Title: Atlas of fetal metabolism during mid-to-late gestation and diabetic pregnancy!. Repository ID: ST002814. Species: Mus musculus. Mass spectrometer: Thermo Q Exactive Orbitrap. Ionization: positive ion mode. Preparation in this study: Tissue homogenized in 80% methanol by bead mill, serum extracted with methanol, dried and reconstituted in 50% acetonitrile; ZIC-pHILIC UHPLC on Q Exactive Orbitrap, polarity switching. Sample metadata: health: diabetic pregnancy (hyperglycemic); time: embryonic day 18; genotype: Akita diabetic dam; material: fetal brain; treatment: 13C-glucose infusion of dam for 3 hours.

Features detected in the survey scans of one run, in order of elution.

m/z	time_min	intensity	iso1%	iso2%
142.0517	11.80	4.8e3	-	-
342.1694	11.80	4.5e3	-	-
325.1599	11.85	6.1e4	12	-
162.9289	11.85	1.6e4	-	-
256.0586	11.85	1.4e4	-	-
277.0945	11.85	7.9e3	-	-
219.9829	11.85	7.4e3	-	-
223.9860	11.85	5.8e3	-	-
257.1530	11.91	8.4e4	11	-
251.1597	11.91	6.5e4	26	19
84.0808	11.91	2.8e4	-	-
257.1796	11.91	2.2e4	-	-
198.0009	11.91	9.5e3	-	-
252.0484	11.91	6.7e3	-	-
209.0745	11.97	6.6e4	-	-
260.1714	11.97	4.2e4	-	-
266.0783	11.97	3.3e4	-	-
231.0689	11.97	2.8e4	-	-
249.0669	11.97	2.4e4	-	-
267.0585	11.97	2.4e4	-	-
363.0458	11.97	2.3e4	-	-
246.2831	11.97	2.1e4	-	-
225.0520	11.97	1.6e4	-	-
347.1417	11.97	1.5e4	-	-
289.0405	11.97	1.4e4	-	-
228.1185	11.97	1.2e4	-	-
311.0350	11.97	9.6e3	-	-
250.1008	11.97	9.2e3	-	-
692.0715	11.97	8.9e3	-	-
112.0872	12.03	1.9e5	-	-
84.0813	12.03	1.2e5	-	-
250.0505	12.03	1.0e5	-	-
251.1347	12.03	9.4e4	13	16
204.1341	12.03	5.0e4	-	-
267.0710	12.03	4.5e4	-	-
229.1543	12.03	4.0e4	-	-
289.0528	12.03	3.5e4	-	-
353.1464	12.03	2.8e4	-	-
247.1779	12.03	2.6e4	-	-
150.1204	12.03	2.3e4	-	-
